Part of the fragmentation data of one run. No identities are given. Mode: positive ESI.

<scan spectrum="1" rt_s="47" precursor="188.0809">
<masses>109.0596 115.0534 116.0595 116.9738 118.0649 121.0250 128.0464 128.9483 132.1024 135.9488 141.9598 142.0643 143.0715 143.1207 144.0770 145.0855 145.9297 146.0591 147.0641 149.9632 159.9447 160.0744 162.0612 163.9399 167.9782 170.0604 181.9501</masses>
<heights>0.089 0.146 0.075 0.089 0.221 0.082 0.100 0.068 0.182 0.068 0.068 0.164 0.093 0.068 0.054 0.154 0.061 1.000 0.121 0.143 0.071 0.071 0.079 0.150 0.057 0.175 0.054</heights>
</scan>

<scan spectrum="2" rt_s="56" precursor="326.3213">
<masses>95.0815 97.1007 105.0729 109.1011 123.1160 127.1480 145.1216 151.1485 177.1637 181.1948 187.1650 197.0800 199.1675 201.1896 203.9405 204.0342 207.1414 211.1783 250.2548 263.9052 267.2665 268.2704 285.2791 286.2799 287.2792 303.2890 304.2911 317.2999</masses>
<heights>0.088 0.047 0.045 0.095 0.047 0.050 0.055 0.050 0.050 0.050 0.055 0.050 0.047 0.047 0.062 0.045 0.059 0.066 0.047 0.052 0.168 0.055 1.000 0.344 0.066 0.228 0.085 0.050</heights>
</scan>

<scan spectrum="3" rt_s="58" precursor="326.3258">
<masses>105.0709 109.1011 129.0878 143.1038 146.0585 149.1335 173.1531 181.1574 191.0233 201.1878 209.1867 215.1969 216.2121 223.0505 235.2198 247.0776 248.2446 249.2589 264.8967 267.2677 268.2790 280.9140 285.2777 286.2813 303.2925 304.2939 310.1234 310.2040</masses>
<heights>0.053 0.101 0.053 0.046 0.060 0.044 0.048 0.044 0.044 0.053 0.046 0.041 0.062 0.053 0.053 0.057 0.051 0.083 0.057 0.117 0.051 0.051 1.000 0.129 0.149 0.074 0.046 0.048</heights>
</scan>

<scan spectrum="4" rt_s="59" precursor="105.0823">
<masses>89.0355 103.0545</masses>
<heights>0.155 1.000</heights>
</scan>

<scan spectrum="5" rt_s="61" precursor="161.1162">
<masses>97.9686 99.0816 100.0318 105.0342 113.0591 113.9594 115.0536 117.0538 117.9369 125.0650 127.0516 140.0380 143.0702 144.0809 145.0851</masses>
<heights>0.067 0.081 0.059 0.175 0.059 0.054 0.038 0.051 0.065 0.067 0.099 0.065 0.062 1.000 0.140</heights>
</scan>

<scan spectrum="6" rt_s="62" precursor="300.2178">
<masses>103.0755 104.0787 109.1002 111.0765 123.1189 125.0939 133.0882 135.1158 136.0577 137.1312 159.1309 160.1357 177.1131 198.0385 202.1897 211.2044 239.1574 239.2345 240.2377 241.2435 256.0357 257.2477 257.3034 258.2514 275.2565 276.2589 283.1736 285.2766</masses>
<heights>0.087 0.091 0.127 0.087 0.084 0.084 0.095 0.076 0.098 0.091 0.069 0.076 0.073 0.076 0.084 0.095 0.073 0.109 0.131 0.087 0.091 1.000 0.138 0.247 0.320 0.069 0.189 0.175</heights>
</scan>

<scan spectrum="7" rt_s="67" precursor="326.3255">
<masses>101.0626 109.0991 112.0573 113.1311 123.1205 143.1062 149.1333 151.1466 153.1269 165.1637 174.1567 187.1727 201.1931 230.2187 249.2610 265.2571 267.1516 267.2670 268.2702 271.9662 285.2780 286.2811 287.2841 303.2883 304.2973 308.0230</masses>
<heights>0.081 0.093 0.081 0.085 0.102 0.097 0.102 0.148 0.081 0.114 0.102 0.072 0.097 0.085 0.089 0.081 0.081 0.068 0.148 0.089 1.000 0.288 0.076 0.466 0.055 0.081</heights>
</scan>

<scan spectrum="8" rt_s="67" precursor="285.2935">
<masses>93.0705 95.0837 101.0576 103.0731 107.0867 107.1023 109.1010 110.1065 111.0829 111.1152 121.1016 125.0972 125.1319 135.1155 139.1080 149.1333 153.1273 163.1468 167.1447 177.1447 181.1615 187.1713 201.1851 215.2021 220.2152 223.1309 247.2428 265.2532</masses>
<heights>0.531 0.457 0.272 0.741 0.284 0.296 0.630 0.296 0.407 0.296 0.309 0.383 0.272 0.333 0.555 0.395 0.346 0.543 1.000 0.321 0.482 0.445 0.358 0.506 0.284 0.296 0.296 0.568</heights>
</scan>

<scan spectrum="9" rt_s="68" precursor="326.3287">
<masses>95.0844 97.0989 109.0994 117.0921 123.1272 137.1297 141.1104 163.1463 173.1533 177.0045 177.1712 183.2104 187.1730 198.0807 209.0805 228.0820 229.2093 265.1019 267.2719 268.2772 285.2791 286.2845 287.2812 288.2828 303.2291 303.2884 304.3022 311.2521</masses>
<heights>0.047 0.058 0.123 0.050 0.055 0.055 0.058 0.065 0.060 0.068 0.055 0.058 0.050 0.052 0.052 0.050 0.058 0.055 0.134 0.086 1.000 0.160 0.050 0.055 0.055 0.204 0.047 0.055</heights>
</scan>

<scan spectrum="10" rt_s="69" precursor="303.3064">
<masses>97.0989 103.0752 133.0872 134.0846 171.1083 194.0830 194.9370 205.1264 244.9293 250.0053 260.2621 283.1647 284.1739 285.2806</masses>
<heights>0.539 0.513 0.564 0.487 0.487 0.744 0.487 0.564 0.487 0.487 0.564 0.564 0.333 1.000</heights>
</scan>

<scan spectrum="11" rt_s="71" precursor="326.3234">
<masses>95.0823 103.1034 109.1013 111.0871 120.0787 123.1194 125.1340 131.0492 165.0564 179.1815 181.0987 191.1773 197.9296 201.1903 222.9379 229.2188 248.2448 249.2527 251.2296 256.9330 267.2674 268.2725 274.1872 285.2785 286.2780 288.3065 303.2884 304.2964</masses>
<heights>0.068 0.046 0.074 0.040 0.038 0.038 0.046 0.040 0.040 0.038 0.038 0.040 0.040 0.038 0.038 0.082 0.040 0.058 0.046 0.042 0.080 0.064 0.056 1.000 0.258 0.052 0.232 0.066</heights>
</scan>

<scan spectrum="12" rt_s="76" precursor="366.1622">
<masses>118.0664 132.0822 144.0758 155.1013 188.0717 189.0718 198.8984 206.0984 210.0445 236.0927 243.0957 246.0349 268.2705 283.0172 285.2849 351.1834</masses>
<heights>0.706 0.559 1.000 0.559 0.912 0.882 0.735 0.676 0.765 0.882 0.589 0.735 0.589 0.618 0.441 0.559</heights>
</scan>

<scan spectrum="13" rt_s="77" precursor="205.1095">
<masses>91.0533 115.0533 116.0620 117.0570 118.0655 119.0661 128.0500 130.0645 132.0803 133.0826 140.0515 142.0631 143.0719 143.8730 144.0796 145.0838 145.9252 146.0596 147.0618 159.0900 163.9392 170.0615 181.9510 188.0708 189.0732 190.0784</masses>
<heights>0.041 0.068 0.015 0.064 0.078 0.020 0.019 0.054 0.035 0.014 0.010 0.046 0.039 0.014 0.038 0.022 0.010 0.235 0.028 0.050 0.018 0.041 0.010 1.000 0.111 0.019</heights>
</scan>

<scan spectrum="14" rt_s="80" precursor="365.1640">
<masses>118.0699 142.0640 144.0792 146.0609 155.0642 188.0345 188.0672 189.0766 205.0971 213.9408 223.1010 243.1012 245.0349 251.0845 269.1635 300.9044 326.0173</masses>
<heights>0.637 0.379 0.455 0.258 0.303 0.303 1.000 0.546 0.576 0.288 0.288 0.258 0.288 0.288 0.288 0.318 0.318</heights>
</scan>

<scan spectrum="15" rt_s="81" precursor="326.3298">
<masses>89.9647 97.1018 103.0758 109.1011 113.1289 120.0841 123.1139 127.1436 137.1323 141.1130 145.1246 166.1052 167.1466 167.1807 177.1605 187.1743 192.0524 195.1701 215.1979 267.1093 267.2687 268.2673 283.9144 285.2783 286.2809 287.2844 303.2899 304.3007</masses>
<heights>0.046 0.113 0.046 0.128 0.058 0.046 0.046 0.048 0.087 0.048 0.053 0.051 0.046 0.046 0.048 0.060 0.070 0.058 0.065 0.051 0.145 0.125 0.048 1.000 0.301 0.055 0.186 0.051</heights>
</scan>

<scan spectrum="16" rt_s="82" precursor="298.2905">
<masses>103.0740 111.1143 113.1358 131.1084 133.0849 133.1010 145.1227 152.1493 167.1472 178.9167 186.9184 187.1685 190.9354 219.2073 237.2245 239.2380 240.2459 257.2479 258.2497 263.2437 275.1526 275.2592 275.9942 279.1367 280.1250 283.1757</masses>
<heights>0.084 0.063 0.081 0.063 0.215 0.087 0.060 0.063 0.075 0.072 0.066 0.081 0.060 0.066 0.119 0.242 0.066 1.000 0.140 0.066 0.063 0.188 0.075 0.048 0.069 0.107</heights>
</scan>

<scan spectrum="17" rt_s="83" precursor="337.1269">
<masses>117.0921 120.0798 143.0706 292.0012 311.1434</masses>
<heights>0.852 0.704 0.704 1.000 0.704</heights>
</scan>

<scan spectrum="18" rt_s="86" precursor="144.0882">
<masses>97.1009 103.1237 107.0837 115.0519 117.0566 118.0636 118.9626 125.0946 131.0470 142.0674 142.1186</masses>
<heights>0.312 0.312 0.266 0.812 0.656 0.625 0.422 1.000 0.328 0.875 0.328</heights>
</scan>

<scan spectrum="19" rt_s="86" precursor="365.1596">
<masses>132.0753 132.9016 144.0855 146.0621 169.9037 177.0707 188.0733 189.0737 198.1367 227.0802 236.9736 277.0958 293.9580</masses>
<heights>0.372 0.442 0.674 1.000 0.512 0.512 0.512 0.419 0.442 0.535 0.581 0.465 0.488</heights>
</scan>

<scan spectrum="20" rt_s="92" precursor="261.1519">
<masses>111.0808 132.1010 143.1015 144.0793 194.9425 198.1086 227.1641 228.0009 243.1403 243.1868 244.1194 245.0912 246.1224 259.2495</masses>
<heights>0.205 1.000 0.164 0.164 0.189 0.246 0.180 0.156 0.180 0.156 0.172 0.123 0.172 0.279</heights>
</scan>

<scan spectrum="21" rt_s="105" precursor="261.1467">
<masses>114.1017 117.0555 129.9703 130.0519 131.0674 132.0991 162.0788 173.0041 198.1123 226.9962 227.1370 229.1250 244.1219 245.0922 250.0963</masses>
<heights>0.543 0.572 0.743 0.543 0.572 1.000 0.714 0.543 0.686 0.572 0.629 0.572 0.600 0.514 0.543</heights>
</scan>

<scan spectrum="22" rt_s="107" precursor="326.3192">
<masses>95.0838 101.0606 103.0773 107.0838 109.1033 111.1186 118.9995 123.1206 127.0876 131.0789 139.0823 170.2045 173.1548 185.1586 201.1838 211.1411 229.2155 233.2108 261.2393 265.2509 266.2557 267.2674 272.1140 285.2792 286.2799 302.9153 303.2883 305.1026</masses>
<heights>0.044 0.041 0.039 0.039 0.044 0.073 0.044 0.087 0.037 0.039 0.039 0.039 0.075 0.039 0.058 0.039 0.058 0.042 0.042 0.087 0.042 0.197 0.041 1.000 0.232 0.039 0.207 0.041</heights>
</scan>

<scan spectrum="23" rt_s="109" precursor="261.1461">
<masses>103.0752 113.0402 120.0754 127.0808 130.0474 132.1026 133.1102 143.9947 153.0974 181.0933 194.9480 197.1248 198.1140 201.1198 214.9890 215.0502 226.1524 244.1144 259.1375</masses>
<heights>0.600 0.400 0.520 0.460 0.700 0.860 0.420 0.520 0.420 0.380 0.420 0.720 0.640 0.460 0.400 0.440 0.380 1.000 0.500</heights>
</scan>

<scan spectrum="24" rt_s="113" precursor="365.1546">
<masses>105.0546 147.0092 153.0974 166.9776 170.0436 200.1398 209.1377 227.1521 237.1418 259.9991 304.0754 312.1577 321.1137 323.8678 360.2125</masses>
<heights>0.742 0.645 0.613 0.613 0.710 0.775 0.452 0.775 0.645 0.710 0.613 0.710 1.000 0.645 0.613</heights>
</scan>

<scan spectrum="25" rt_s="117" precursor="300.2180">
<masses>95.0876 102.0583 103.0762 107.0837 120.0645 130.0497 137.0580 143.1062 143.9923 177.1126 183.1162 239.1441 239.2372 239.2805 240.2397 257.2464 258.2503 270.1659 275.2594 277.0786 277.2739 278.8254 283.1758 284.1803 285.1798 285.2773 298.1061</masses>
<heights>0.035 0.035 0.023 0.033 0.035 0.047 0.066 0.035 0.039 0.026 0.030 0.024 0.111 0.029 0.078 0.372 0.060 0.039 0.063 0.033 0.033 0.039 1.000 0.141 0.032 0.030 0.036</heights>
</scan>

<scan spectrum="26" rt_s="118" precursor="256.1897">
<masses>101.0715 103.0570 103.0739 103.1216 107.0714 111.0796 123.0562 130.0486 133.0854 134.0895 145.1202 149.1309 151.0888 159.1493 163.1459 173.1533 177.0865 177.1131 178.0429 188.0945 195.1234 196.9240 214.7851 237.2252 239.1486 240.1517 241.1634 254.1495</masses>
<heights>0.057 0.052 0.083 0.050 0.066 0.113 0.123 0.052 0.785 0.054 0.057 0.116 0.054 0.052 0.052 0.094 0.052 0.217 0.057 0.061 0.101 0.052 0.059 0.068 1.000 0.087 0.059 0.141</heights>
</scan>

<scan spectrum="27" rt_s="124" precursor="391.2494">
<masses>110.0731 129.1026 149.0245 161.0125 170.0981 171.0952 185.0908 185.1651 186.1310 186.1787 189.0883 205.1204 215.1028 216.0982 226.0717 226.1195 280.1643 297.1229 297.1503 309.1572 313.8495 329.1270 344.2043 347.1380 353.1349 354.1734 379.2218 389.1786</masses>
<heights>0.305 0.451 0.402 0.305 0.268 0.256 0.354 1.000 0.281 0.244 0.256 0.256 0.268 0.390 0.281 0.366 0.256 0.268 0.622 0.281 0.281 0.256 0.293 0.281 0.268 0.378 0.378 0.707</heights>
</scan>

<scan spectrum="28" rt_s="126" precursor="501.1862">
<masses>113.0043 118.9518 130.0566 136.0810 137.0606 148.0501 158.0867 183.1163 185.0763 186.0850 187.0898 205.0724 212.1013 241.0523 257.1539 259.0703 284.1525 297.1403 353.0977 355.1891 364.1628 391.7124 415.2357 429.7054 438.7076 455.8834 461.2985 498.5729</masses>
<heights>0.741 0.852 0.778 0.963 0.778 0.852 0.889 0.741 0.889 0.815 0.741 0.741 0.889 1.000 0.741 0.741 0.815 0.889 0.815 0.815 0.815 0.741 0.778 0.778 0.852 0.778 0.963 0.926</heights>
</scan>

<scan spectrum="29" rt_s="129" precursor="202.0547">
<masses>99.0441 109.0991 122.9640 123.0544 129.0405 131.0609 134.0040 135.1734 139.0786 142.0522 151.0405 156.1371 156.9790 158.1144 158.9642 166.1181 169.0823 175.0332 176.0349 183.1016 200.2113</masses>
<heights>0.114 0.141 0.120 0.174 0.103 0.495 0.109 0.120 0.185 0.109 0.114 0.114 0.141 0.103 0.201 0.109 0.217 1.000 0.092 0.114 0.141</heights>
</scan>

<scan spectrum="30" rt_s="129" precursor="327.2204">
<masses>99.0817 121.0622 133.0865 134.0845 139.0377 139.1104 151.1504 153.0783 157.0836 157.1335 163.0676 169.0341 177.1135 181.1040 184.0753 195.1341 195.1730 207.0587 211.1121 216.0515 239.1468 268.2707 283.1768 285.0312 285.2772 286.2809 303.2932 309.1546</masses>
<heights>0.066 0.117 0.467 0.066 0.069 0.073 0.073 0.079 0.079 0.069 0.073 0.082 0.284 0.069 0.079 0.073 0.091 0.069 0.073 0.076 0.104 0.085 0.082 0.085 1.000 0.170 0.183 0.069</heights>
</scan>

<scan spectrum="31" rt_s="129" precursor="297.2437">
<masses>93.0437 107.0703 109.1022 117.0921 131.0834 131.1045 133.0859 136.0768 149.1180 150.1231 154.0386 177.1118 181.0586 195.1222 219.2162 239.1510 239.2340 240.2363 252.0780 253.1619 254.1561 257.2480 265.1646 272.0056 275.2579 276.2604 279.0878 283.1757</masses>
<heights>0.049 0.058 0.049 0.098 0.060 0.081 0.425 0.103 0.101 0.054 0.051 0.356 0.049 0.081 0.051 0.054 0.067 0.067 0.056 0.051 0.056 0.374 0.098 0.056 0.132 0.067 0.049 1.000</heights>
</scan>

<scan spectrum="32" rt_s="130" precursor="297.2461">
<masses>98.9729 117.0906 123.1184 131.0697 131.1050 133.0861 139.1409 145.1207 149.0241 149.1180 177.1118 190.1643 195.1222 195.1535 207.1159 215.1945 221.1366 239.1492 239.2381 253.0670 254.1331 257.2453 258.2451 266.0804 275.2591 283.1744 285.1319 295.1505</masses>
<heights>0.033 0.075 0.031 0.033 0.052 0.623 0.033 0.033 0.039 0.180 0.291 0.037 0.088 0.036 0.031 0.033 0.052 0.174 0.052 0.042 0.034 0.247 0.078 0.036 0.086 1.000 0.031 0.031</heights>
</scan>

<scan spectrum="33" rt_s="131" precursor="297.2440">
<masses>89.0581 92.9440 95.0841 103.0489 117.0929 120.0841 125.0561 131.1049 133.0849 149.1163 157.0511 177.1118 187.1685 195.1223 201.1084 205.1889 215.1114 215.1318 219.2131 239.1483 239.2403 255.2316 257.2463 258.2449 259.0701 268.0687 282.9036 283.1755</masses>
<heights>0.050 0.029 0.028 0.027 0.037 0.029 0.025 0.027 0.882 0.076 0.035 0.281 0.031 0.097 0.037 0.028 0.027 0.028 0.027 0.126 0.060 0.027 0.219 0.063 0.027 0.028 0.027 1.000</heights>
</scan>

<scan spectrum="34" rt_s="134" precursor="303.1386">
<masses>94.0436 121.0643 122.0358 128.1094 135.0486 136.0737 137.0589 139.0658 140.0640 143.1134 153.0728 157.1310 170.0618 171.1189 175.1130 181.0652 182.0631 185.1179 197.1276 205.1007 209.1149 221.1218 267.1971 273.1106 284.0251 285.2729 288.1478 301.1771</masses>
<heights>0.064 0.080 0.135 0.077 0.103 0.064 1.000 0.068 0.064 0.080 0.100 0.071 0.064 0.064 0.068 0.170 0.064 0.068 0.080 0.103 0.068 0.064 0.103 0.119 0.064 0.068 0.064 0.080</heights>
</scan>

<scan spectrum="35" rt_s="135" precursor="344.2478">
<masses>105.0327 110.0343 125.0602 133.0857 134.0899 139.0389 153.0544 154.0603 163.0763 164.0744 164.0923 170.0583 171.1000 177.1118 178.1148 185.0806 186.1229 195.1194 214.1168 215.1011 221.1376 239.1481 265.1525 283.1737 284.1766 327.2018 328.2050 329.2078</masses>
<heights>0.022 0.019 0.027 0.497 0.042 0.019 0.042 0.031 0.127 0.019 0.020 0.032 0.019 0.266 0.038 0.371 0.028 0.043 0.025 0.023 0.104 0.058 0.027 0.075 0.023 1.000 0.166 0.032</heights>
</scan>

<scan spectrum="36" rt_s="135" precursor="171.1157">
<masses>95.0837 123.0796 126.0810 127.0427 128.9682 136.9846 152.0071 155.0692</masses>
<heights>0.769 1.000 0.961 0.846 0.731 0.846 0.846 0.731</heights>
</scan>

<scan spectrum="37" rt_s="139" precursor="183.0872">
<masses>81.9667 109.0596 110.0354 111.0431 121.0621 123.0786 125.0572 125.9894 126.0408 127.0372 139.0470 141.9630 145.0092 153.0589 159.9655 161.9498 163.0751 169.0573 170.0566 181.0731</masses>
<heights>0.408 0.388 0.388 0.408 0.449 0.470 0.470 0.388 0.510 0.306 0.551 0.388 0.429 0.470 1.000 0.449 0.470 0.510 0.490 0.470</heights>
</scan>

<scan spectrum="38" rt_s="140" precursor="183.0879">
<masses>94.0686 97.9676 100.9902 105.0648 109.0990 112.9936 115.0038 117.0404 123.0751 124.0842 125.0583 126.0426 139.0517 139.9628 139.9886 141.9590 142.0284 145.0153 155.0791 156.0660 159.9684 161.0629 163.0217 164.0769 165.0972 167.1047 171.0015 181.0419</masses>
<heights>0.339 0.307 0.500 0.323 0.339 0.387 0.387 0.323 0.323 0.484 0.371 0.339 0.323 0.500 0.307 0.968 0.403 0.387 0.307 0.323 1.000 0.323 0.323 0.500 0.307 0.549 0.307 0.274</heights>
</scan>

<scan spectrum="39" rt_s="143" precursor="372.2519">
<masses>89.0618 110.0713 111.0577 117.0964 126.9688 132.0731 133.0855 134.0886 147.0743 149.0604 156.0859 176.1008 177.1117 178.1131 195.1222 199.0555 211.1438 221.1402 222.1445 239.1493 265.1657 283.1776 284.1867 299.1928 309.1989 327.2007 328.2092 337.2486</masses>
<heights>0.052 0.043 0.060 0.056 0.045 0.052 1.000 0.103 0.087 0.048 0.056 0.045 0.630 0.151 0.045 0.050 0.054 0.118 0.048 0.054 0.081 0.091 0.056 0.058 0.087 0.091 0.050 0.045</heights>
</scan>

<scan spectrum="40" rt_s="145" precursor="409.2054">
<masses>116.0531 133.0872 136.0632 140.0052 149.0629 161.0932 169.1096 171.0718 179.0683 180.9676 205.0893 215.1030 215.1377 216.1011 233.1693 235.0919 247.0465 251.1098 259.9958 268.0883 277.1481 278.1563 302.6757 313.1490 316.1431 338.1072 338.6741 356.1788</masses>
<heights>0.362 0.379 0.328 0.328 0.362 0.362 0.362 0.328 0.397 0.362 0.345 0.345 0.414 0.345 0.328 0.345 0.379 0.397 0.328 0.397 0.345 0.535 1.000 0.397 0.345 0.345 0.362 0.362</heights>
</scan>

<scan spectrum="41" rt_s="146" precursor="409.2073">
<masses>95.0507 124.0421 129.1000 147.1128 149.0944 167.1060 168.1073 169.1303 181.0569 188.1162 201.1271 205.1015 215.1010 221.0685 225.1130 261.1564 265.0661 267.1330 278.1656 296.1776 302.6782 303.1814 357.8052 369.2374 373.1406 399.0691 406.2520 406.3823</masses>
<heights>0.377 0.344 0.688 0.508 0.377 0.361 0.410 0.754 0.443 0.344 0.361 0.361 0.967 0.344 0.393 0.525 0.492 0.377 0.410 0.492 1.000 0.688 0.377 0.361 0.541 0.377 0.443 0.443</heights>
</scan>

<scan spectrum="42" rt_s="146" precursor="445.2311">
<masses>95.0468 105.0688 141.0717 141.0988 143.0491 143.0861 146.1066 153.0850 157.0948 161.0957 172.0926 181.0986 183.1215 193.0880 201.1241 211.1149 218.1282 229.1179 229.1550 243.1340 247.1369 248.1288 265.1443 266.1484 372.1351 395.8980 417.9216 418.1940</masses>
<heights>0.117 0.099 0.069 0.053 0.064 0.107 0.061 0.067 0.099 0.064 0.061 0.056 0.072 0.077 0.083 0.064 0.059 0.059 0.056 0.064 0.104 0.056 1.000 0.232 0.061 0.069 0.056 0.059</heights>
</scan>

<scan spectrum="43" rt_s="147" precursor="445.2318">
<masses>95.0876 105.0692 112.0468 117.0697 131.0834 135.0763 145.0999 167.1049 177.1145 183.1208 187.0979 189.0911 190.0941 193.0840 199.1138 211.1148 217.1189 218.1233 219.1337 235.1321 247.1321 248.1374 265.1435 266.1451 283.1684 294.1114 351.6979 431.2479</masses>
<heights>0.020 0.034 0.021 0.024 0.024 0.026 0.022 0.041 0.026 0.036 0.020 0.027 0.027 0.084 0.027 0.038 0.026 0.029 0.024 0.041 0.164 0.022 1.000 0.159 0.022 0.020 0.020 0.022</heights>
</scan>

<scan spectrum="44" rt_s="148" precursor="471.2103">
<masses>95.0857 102.0524 103.0510 125.0629 133.0842 151.0967 155.0694 177.1131 181.0934 195.0814 209.0726 214.1126 239.0988 272.1501 281.1077 284.1157 285.1656 288.0872 293.0998 338.0270 349.1822 357.7304 412.2271 428.1161 455.2458 456.2447 468.2576 469.2084</masses>
<heights>0.195 0.164 0.156 0.211 0.476 0.164 0.312 0.187 0.180 0.164 0.289 0.180 0.156 0.187 0.211 0.164 0.195 0.226 0.180 0.180 0.187 0.234 0.172 0.180 1.000 0.219 0.281 0.258</heights>
</scan>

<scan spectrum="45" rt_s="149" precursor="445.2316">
<masses>105.0680 118.0752 119.0862 133.0634 141.0304 145.0661 145.1018 147.0836 155.0898 158.0734 159.1210 160.0729 171.0719 173.0931 187.1169 188.1125 191.1031 193.0867 199.1102 201.1283 217.1171 247.1339 265.1051 265.1436 266.1469 310.1482 357.6776 360.0315</masses>
<heights>0.067 0.058 0.092 0.076 0.047 0.098 0.058 0.065 0.056 0.054 0.058 0.054 0.056 0.065 0.051 0.060 0.081 0.114 0.072 0.056 0.065 0.197 0.049 1.000 0.168 0.054 0.067 0.051</heights>
</scan>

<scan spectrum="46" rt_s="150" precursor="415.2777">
<masses>102.0885 127.0001 131.0695 133.0854 134.0877 145.0497 175.0709 175.0991 177.1126 178.1167 185.1293 199.0247 204.1310 207.0643 212.1098 215.1391 221.1349 238.0734 239.1554 283.1758 289.3064 309.1806 322.0669 327.2005 371.1769 371.2275 372.2320 412.2324</masses>
<heights>0.043 0.037 0.035 1.000 0.061 0.041 0.054 0.053 0.419 0.067 0.038 0.041 0.035 0.037 0.035 0.056 0.164 0.035 0.035 0.100 0.037 0.061 0.041 0.057 0.041 0.046 0.056 0.035</heights>
</scan>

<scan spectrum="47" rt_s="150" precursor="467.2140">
<masses>102.0362 111.0870 112.0846 113.0571 120.0776 124.0443 127.0360 132.1041 133.1032 142.0308 143.1157 149.0798 157.0611 174.0936 189.1183 194.0496 225.0921 277.1116 282.1450 316.2314 321.0401 393.2561 394.7122 408.1277 431.4790 454.2332 456.7494 460.9784</masses>
<heights>0.528 0.528 0.611 0.639 0.583 0.694 0.639 0.583 0.611 0.611 0.555 0.611 0.611 0.555 0.666 0.583 0.639 0.555 0.555 0.555 0.639 0.611 0.750 0.611 0.777 0.722 1.000 0.583</heights>
</scan>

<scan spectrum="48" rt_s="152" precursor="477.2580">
<masses>102.0564 107.0493 110.0710 133.0466 136.0764 137.0591 149.0584 167.0599 173.0617 175.1131 194.0719 221.0716 227.0982 233.1147 253.0354 255.0285 270.1497 295.0994 295.1283 311.1399 337.1042 338.1621 359.0739 370.2355 425.1838 429.2314 457.2543 474.7438</masses>
<heights>0.568 0.973 0.703 1.000 0.675 0.568 0.595 0.649 0.622 0.703 0.622 0.703 0.568 0.649 0.703 0.622 0.649 0.892 0.595 0.595 0.730 0.622 0.892 0.675 0.649 0.595 0.811 0.703</heights>
</scan>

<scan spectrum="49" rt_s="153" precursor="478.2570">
<masses>107.0515 115.0429 121.0687 133.0470 137.0647 149.0932 151.0371 155.1015 157.1310 185.0666 191.1092 205.9901 228.1233 233.0783 239.1177 251.1225 257.1201 259.0852 263.1235 282.1485 295.1061 297.1161 376.1849 394.2071 395.6650 461.7345 463.1240 470.7410</masses>
<heights>0.458 0.791 0.521 0.479 0.583 1.000 0.437 0.437 0.437 0.437 0.791 0.437 0.458 0.458 0.458 0.875 0.708 0.771 0.771 0.479 0.708 0.542 0.458 0.458 0.479 0.479 0.458 0.479</heights>
</scan>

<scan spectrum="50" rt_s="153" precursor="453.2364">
<masses>103.0530 120.0776 136.0758 137.9824 169.1297 175.0990 193.0954 197.1305 204.1253 209.0805 211.1092 215.1407 228.0758 240.1333 249.1541 253.1397 258.1559 259.0863 267.1570 268.1221 287.1430 297.1134 303.0812 305.1667 315.0553 335.8737 440.8881</masses>
<heights>0.605 0.553 0.658 0.500 0.684 0.711 0.605 0.526 0.553 0.526 0.658 0.605 0.500 0.526 0.526 0.500 0.658 0.553 1.000 0.605 0.579 0.342 0.579 0.526 0.526 0.500 0.737</heights>
</scan>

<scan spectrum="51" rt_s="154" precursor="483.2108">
<masses>110.0730 137.0579 138.0617 151.0721 170.0591 179.0895 195.0645 216.0893 229.1719 257.1355 265.1308 283.1508 285.1097 293.1266 309.1245 315.1234 316.1230 328.0780 378.1769 381.2064 392.2208 398.6964 403.8772 414.2069 423.2123 425.6796 467.2155 469.2105</masses>
<heights>0.597 1.000 0.328 0.373 0.358 0.328 0.343 0.343 0.328 0.626 0.343 0.522 0.418 0.328 0.373 0.865 0.701 0.373 0.328 0.328 0.388 0.537 0.388 0.448 0.522 0.373 0.418 0.358</heights>
</scan>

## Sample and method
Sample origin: Homo sapiens
Acquired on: maXis
Material: skin swab
Data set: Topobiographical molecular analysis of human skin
